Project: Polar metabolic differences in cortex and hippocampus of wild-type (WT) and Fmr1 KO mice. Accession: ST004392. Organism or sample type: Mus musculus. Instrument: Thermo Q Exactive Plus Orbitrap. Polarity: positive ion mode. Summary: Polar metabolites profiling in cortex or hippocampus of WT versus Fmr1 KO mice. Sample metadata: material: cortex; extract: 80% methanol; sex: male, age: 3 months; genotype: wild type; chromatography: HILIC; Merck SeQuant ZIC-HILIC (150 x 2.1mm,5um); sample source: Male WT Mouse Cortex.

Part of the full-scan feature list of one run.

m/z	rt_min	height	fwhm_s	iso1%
287.087	10.41	1.2e6	23	13
366.150	10.43	3.4e6	17	16
242.642	10.43	1.2e6	22	33
277.103	10.46	1.1e7	23	10
261.037	10.51	2.0e6	32	7
203.150	10.63	2.1e6	20	9
119.086	10.67	7.3e5	299	-
132.077	10.72	1.4e7	6	5
355.019	10.72	2.3e6	19	9
258.110	10.72	1.1e6	10	-
613.159	10.82	1.1e7	20	24
118.086	10.87	5.5e6	48	-
307.083	10.87	4.7e6	19	26
444.031	11.09	4.3e6	22	12
884.525	11.18	7.3e5	25	-
988.703	11.21	2.7e6	20	-
933.831	11.21	2.2e6	25	-
933.665	11.21	2.2e6	25	-
988.879	11.21	1.4e6	25	16
988.644	11.23	2.9e6	23	-
215.016	11.23	1.6e6	20	9
988.408	11.23	1.3e6	23	-
884.736	11.23	1.1e6	20	20
988.997	11.23	8.8e5	20	25
988.938	11.26	1.3e6	25	20
934.054	11.26	1.1e6	20	26
934.109	11.26	7.8e5	26	-
988.585	11.28	2.7e6	25	-
988.761	11.28	2.1e6	25	10
933.609	11.28	1.9e6	25	90
884.577	11.28	1.1e6	19	-
884.788	11.28	1.1e6	26	-
884.630	11.28	1.0e6	28	-
988.350	11.28	1.0e6	22	-
933.720	11.30	2.8e6	22	5
933.776	11.30	2.5e6	25	-
988.526	11.30	2.2e6	26	6
988.467	11.30	1.9e6	22	-
884.841	11.30	1.0e6	20	-
933.498	11.30	8.7e5	22	148
988.820	11.33	2.0e6	25	-
933.553	11.33	1.2e6	22	185
884.683	11.33	1.1e6	22	-
189.160	11.35	1.0e7	19	10
464.081	11.38	2.7e6	20	14
693.687	11.50	7.5e5	12	-
693.719	11.50	7.5e5	14	-
715.999	11.52	1.1e6	10	-
739.866	11.52	8.3e5	19	-
693.750	11.52	8.0e5	7	-
792.749	11.52	7.9e5	7	-
716.096	11.52	7.7e5	13	-
765.274	11.55	9.4e5	10	-
739.799	11.55	9.2e5	12	-
739.832	11.55	8.1e5	10	-
693.781	11.55	7.5e5	12	-
693.656	11.55	7.4e5	13	-
715.966	11.57	1.2e6	7	-
716.032	11.57	9.9e5	13	-
693.593	11.57	9.2e5	14	-
693.624	11.57	8.4e5	13	-
739.899	11.59	1.2e6	16	-
715.935	11.59	1.2e6	7	-
765.240	11.59	8.4e5	14	-
716.064	11.59	8.1e5	13	-
765.378	11.62	9.2e5	12	-
116.071	11.64	9.7e5	25	-
133.097	11.64	8.3e5	22	-
693.562	11.67	8.8e5	7	-
341.003	11.72	1.7e6	17	8
144.102	11.86	2.4e6	22	8
161.128	11.91	5.5e6	23	-
523.998	12.03	1.1e6	20	12
157.079	12.08	1.8e6	6	-
185.111	12.08	7.7e5	6	-
118.086	12.15	3.9e6	36	-
118.086	12.32	4.3e6	10	-
933.664	12.44	7.8e5	25	-
147.113	12.52	1.9e7	9	-
246.181	12.59	8.8e6	22	12
84.081	12.59	7.5e6	12	-
147.113	12.61	2.4e7	12	7
129.102	12.61	8.4e5	25	-
344.058	12.61	8.1e5	19	15
130.086	12.64	1.6e7	23	7
322.077	12.64	1.9e6	19	12
169.095	12.64	9.2e5	28	-
191.103	12.64	8.6e5	20	-
118.086	12.73	5.9e6	36	-
104.107	12.73	1.1e6	10	-
215.154	12.73	7.9e5	6	-
137.071	12.86	4.3e6	25	8
175.119	12.93	1.8e7	6	-
118.086	13.05	4.8e6	7	-
123.055	13.17	2.8e6	132	-
933.774	13.17	7.4e5	14	-
158.092	13.19	9.8e5	29	9
175.119	13.22	6.2e7	29	-
176.116	13.22	9.4e5	28	-
130.098	13.22	8.2e5	28	-
933.719	13.24	8.1e5	14	-
176.122	13.29	4.0e6	29	-
118.086	13.44	5.8e6	26	-
118.086	13.58	6.3e6	16	-
113.108	13.63	1.8e6	124	-
74.097	13.73	3.9e6	125	-
88.076	13.73	3.5e6	131	-
189.135	13.73	1.2e6	23	7
118.086	13.82	6.4e6	13	-
157.079	13.82	2.8e6	6	8
185.111	13.82	1.1e6	6	-
123.055	13.90	2.7e6	29	-
118.086	14.04	6.1e6	16	-
119.086	14.17	7.9e5	66	-
118.086	14.38	6.0e6	9	-
104.107	14.80	1.1e6	6	-
119.086	14.94	7.8e5	6	-
88.076	14.97	3.8e6	7	-
123.055	15.04	2.9e6	48	-
119.086	15.04	8.2e5	16	-
104.107	15.07	1.5e6	6	-
123.055	15.31	3.0e6	31	-
88.076	15.33	4.0e6	34	-
113.108	15.43	2.0e6	29	-
119.086	15.55	9.0e5	28	-
88.076	15.65	4.1e6	31	-
123.055	15.68	2.9e6	25	-
119.086	15.99	8.0e5	26	-
123.055	16.07	2.9e6	6	-
74.097	16.26	4.1e6	22	-
